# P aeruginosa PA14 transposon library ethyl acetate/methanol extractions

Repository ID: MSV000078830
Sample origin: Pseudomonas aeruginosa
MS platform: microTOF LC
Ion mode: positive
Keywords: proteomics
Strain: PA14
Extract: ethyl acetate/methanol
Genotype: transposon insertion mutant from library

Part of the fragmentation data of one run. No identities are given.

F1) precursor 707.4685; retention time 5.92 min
msms:
- mz: 97.1047
  intensity: 10
- mz: 111.0488
  intensity: 9
- mz: 129.0586
  intensity: 6
- mz: 153.0548
  intensity: 9
- mz: 154.0514
  intensity: 6
- mz: 163.1459
  intensity: 41
- mz: 171.0685
  intensity: 8
- mz: 181.0936
  intensity: 6
- mz: 181.1590
  intensity: 100
- mz: 182.1626
  intensity: 10
- mz: 183.1667
  intensity: 6
- mz: 199.1704
  intensity: 48
- mz: 200.1725
  intensity: 6
- mz: 209.1864
  intensity: 9
- mz: 211.0987
  intensity: 7
- mz: 213.0666
  intensity: 7
- mz: 217.1802
  intensity: 17
- mz: 239.0919
  intensity: 14
- mz: 275.1179
  intensity: 12
- mz: 293.1302
  intensity: 8
- mz: 333.9792
  intensity: 7
- mz: 409.2925
  intensity: 7

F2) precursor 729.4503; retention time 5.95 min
msms:
- mz: 261.2611
  intensity: 4
- mz: 315.1054
  intensity: 9
- mz: 333.1071
  intensity: 10
- mz: 357.1991
  intensity: 5
- mz: 368.3439
  intensity: 5
- mz: 369.2375
  intensity: 4
- mz: 423.1413
  intensity: 3
- mz: 437.3178
  intensity: 10
- mz: 503.2516
  intensity: 3
- mz: 564.2983
  intensity: 4
- mz: 583.1998
  intensity: 3
- mz: 583.3742
  intensity: 3
- mz: 589.4972
  intensity: 3
- mz: 659.2812
  intensity: 4
- mz: 685.4330
  intensity: 100
- mz: 686.4431
  intensity: 81
- mz: 687.4260
  intensity: 15
- mz: 688.4414
  intensity: 3
- mz: 690.9457
  intensity: 4
- mz: 699.3824
  intensity: 4
- mz: 718.8682
  intensity: 4
- mz: 729.4442
  intensity: 9

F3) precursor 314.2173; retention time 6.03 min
msms:
- mz: 146.0565
  intensity: 54
- mz: 175.0619
  intensity: 100
- mz: 176.0742
  intensity: 32
- mz: 184.0734
  intensity: 22
- mz: 186.0504
  intensity: 25
- mz: 188.0777
  intensity: 51
- mz: 189.0708
  intensity: 27
- mz: 189.1673
  intensity: 29
- mz: 190.0801
  intensity: 24
- mz: 200.0681
  intensity: 23
- mz: 226.0901
  intensity: 17
- mz: 228.1362
  intensity: 22
- mz: 311.2089
  intensity: 24
- mz: 312.2009
  intensity: 18
- mz: 312.3749
  intensity: 16

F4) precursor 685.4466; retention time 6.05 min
msms:
- mz: 189.0094
  intensity: 81
- mz: 233.1084
  intensity: 76
- mz: 440.2244
  intensity: 57
- mz: 495.2751
  intensity: 76
- mz: 496.2829
  intensity: 81
- mz: 497.2916
  intensity: 54
- mz: 498.2729
  intensity: 100
- mz: 609.3782
  intensity: 51
- mz: 683.4424
  intensity: 73

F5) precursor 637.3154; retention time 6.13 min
msms:
- mz: 141.0772
  intensity: 7
- mz: 147.1190
  intensity: 24
- mz: 239.0468
  intensity: 8
- mz: 295.1011
  intensity: 11
- mz: 337.0208
  intensity: 55
- mz: 337.3521
  intensity: 7
- mz: 339.2867
  intensity: 7
- mz: 355.0461
  intensity: 13
- mz: 375.0787
  intensity: 12
- mz: 393.0814
  intensity: 16
- mz: 394.0872
  intensity: 9
- mz: 395.1160
  intensity: 4
- mz: 423.2858
  intensity: 8
- mz: 427.2819
  intensity: 7
- mz: 469.1315
  intensity: 7
- mz: 525.1870
  intensity: 56
- mz: 581.2392
  intensity: 100
- mz: 582.2405
  intensity: 18
- mz: 584.2335
  intensity: 7
- mz: 637.3107
  intensity: 19

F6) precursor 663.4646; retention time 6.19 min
msms:
- mz: 147.1216
  intensity: 6
- mz: 307.1127
  intensity: 8
- mz: 327.0771
  intensity: 18
- mz: 328.0857
  intensity: 3
- mz: 383.1398
  intensity: 44
- mz: 384.1433
  intensity: 6
- mz: 439.1999
  intensity: 92
- mz: 440.2012
  intensity: 16
- mz: 441.1966
  intensity: 4
- mz: 495.2653
  intensity: 100
- mz: 496.2692
  intensity: 37
- mz: 497.2592
  intensity: 12
- mz: 545.4556
  intensity: 3
- mz: 551.3275
  intensity: 90
- mz: 552.3287
  intensity: 24
- mz: 553.3285
  intensity: 11
- mz: 585.7582
  intensity: 3
- mz: 607.3934
  intensity: 25
- mz: 608.3947
  intensity: 10
- mz: 609.3901
  intensity: 4
- mz: 628.9032
  intensity: 3
- mz: 629.0311
  intensity: 3

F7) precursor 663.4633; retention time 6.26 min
msms:
- mz: 147.1217
  intensity: 2
- mz: 156.1471
  intensity: 2
- mz: 161.1244
  intensity: 2
- mz: 251.0498
  intensity: 3
- mz: 327.0785
  intensity: 16
- mz: 383.1397
  intensity: 38
- mz: 384.1438
  intensity: 3
- mz: 385.1449
  intensity: 4
- mz: 439.2047
  intensity: 50
- mz: 440.2019
  intensity: 17
- mz: 495.2667
  intensity: 100
- mz: 496.2701
  intensity: 33
- mz: 497.2720
  intensity: 5
- mz: 549.4677
  intensity: 3
- mz: 551.3276
  intensity: 56
- mz: 552.3311
  intensity: 31
- mz: 553.3375
  intensity: 4
- mz: 554.3401
  intensity: 2
- mz: 607.2100
  intensity: 2
- mz: 607.3952
  intensity: 34
- mz: 608.4017
  intensity: 16
- mz: 609.4016
  intensity: 3

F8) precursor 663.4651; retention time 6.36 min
msms:
- mz: 147.1207
  intensity: 3
- mz: 251.0428
  intensity: 3
- mz: 307.1096
  intensity: 4
- mz: 327.0795
  intensity: 13
- mz: 329.0908
  intensity: 2
- mz: 363.1736
  intensity: 1
- mz: 383.1409
  intensity: 37
- mz: 384.1406
  intensity: 9
- mz: 439.2019
  intensity: 69
- mz: 440.2026
  intensity: 11
- mz: 441.2074
  intensity: 3
- mz: 495.2647
  intensity: 100
- mz: 496.2691
  intensity: 34
- mz: 497.2660
  intensity: 6
- mz: 518.2185
  intensity: 2
- mz: 551.3300
  intensity: 78
- mz: 552.3319
  intensity: 23
- mz: 553.3305
  intensity: 6
- mz: 607.3893
  intensity: 27
- mz: 608.3949
  intensity: 8
- mz: 609.3922
  intensity: 1
- mz: 663.4633
  intensity: 4

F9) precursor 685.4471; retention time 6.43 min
msms:
- mz: 135.1302
  intensity: 38
- mz: 169.9979
  intensity: 38
- mz: 191.1542
  intensity: 49
- mz: 230.2016
  intensity: 48
- mz: 311.2433
  intensity: 43
- mz: 354.2985
  intensity: 41
- mz: 372.9834
  intensity: 57
- mz: 433.1261
  intensity: 52
- mz: 439.2078
  intensity: 54
- mz: 440.1989
  intensity: 60
- mz: 441.2159
  intensity: 41
- mz: 479.2926
  intensity: 44
- mz: 496.2613
  intensity: 100
- mz: 497.2729
  intensity: 65
- mz: 552.3413
  intensity: 38
- mz: 554.3649
  intensity: 40
- mz: 556.7537
  intensity: 78
- mz: 565.6781
  intensity: 51
- mz: 586.2835
  intensity: 78
- mz: 590.7060
  intensity: 40
- mz: 591.5583
  intensity: 38
- mz: 614.4098
  intensity: 54

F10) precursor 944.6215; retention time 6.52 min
msms:
- mz: 231.1213
  intensity: 5
- mz: 263.1297
  intensity: 5
- mz: 277.1630
  intensity: 6
- mz: 279.0702
  intensity: 4
- mz: 282.1627
  intensity: 34
- mz: 284.1763
  intensity: 8
- mz: 284.3338
  intensity: 8
- mz: 284.7077
  intensity: 4
- mz: 286.1831
  intensity: 100
- mz: 288.1954
  intensity: 7
- mz: 495.2656
  intensity: 24
- mz: 535.3798
  intensity: 4
- mz: 551.3305
  intensity: 23
- mz: 552.3251
  intensity: 9
- mz: 607.3899
  intensity: 37
- mz: 608.4023
  intensity: 9
- mz: 609.3910
  intensity: 8
- mz: 663.4507
  intensity: 28
- mz: 664.4512
  intensity: 14
- mz: 665.4524
  intensity: 7
- mz: 685.3452
  intensity: 4
- mz: 752.4418
  intensity: 4

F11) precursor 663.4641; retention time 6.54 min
msms:
- mz: 147.1174
  intensity: 1
- mz: 251.0454
  intensity: 3
- mz: 307.1070
  intensity: 4
- mz: 327.0762
  intensity: 12
- mz: 328.0785
  intensity: 3
- mz: 383.1390
  intensity: 28
- mz: 384.1466
  intensity: 6
- mz: 385.1403
  intensity: 2
- mz: 439.2023
  intensity: 47
- mz: 440.2029
  intensity: 14
- mz: 441.2091
  intensity: 3
- mz: 495.2634
  intensity: 100
- mz: 496.2688
  intensity: 21
- mz: 497.2721
  intensity: 5
- mz: 551.3294
  intensity: 52
- mz: 552.3273
  intensity: 19
- mz: 553.3340
  intensity: 4
- mz: 607.3908
  intensity: 25
- mz: 608.3950
  intensity: 7
- mz: 609.4008
  intensity: 2
- mz: 641.9671
  intensity: 1
- mz: 661.4930
  intensity: 2

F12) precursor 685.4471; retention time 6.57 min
msms:
- mz: 162.1864
  intensity: 1
- mz: 204.1010
  intensity: 1
- mz: 260.7572
  intensity: 1
- mz: 299.9341
  intensity: 1
- mz: 311.3111
  intensity: 1
- mz: 325.8388
  intensity: 1
- mz: 333.3374
  intensity: 1
- mz: 354.3046
  intensity: 1
- mz: 360.1214
  intensity: 1
- mz: 383.1466
  intensity: 1
- mz: 433.2061
  intensity: 1
- mz: 439.2169
  intensity: 1
- mz: 440.2056
  intensity: 2
- mz: 495.2654
  intensity: 1
- mz: 496.2695
  intensity: 2
- mz: 552.3447
  intensity: 1
- mz: 553.3258
  intensity: 1
- mz: 608.4080
  intensity: 1
- mz: 609.3911
  intensity: 1
- mz: 636.0701
  intensity: 1
- mz: 643.6321
  intensity: 1
- mz: 685.4395
  intensity: 100
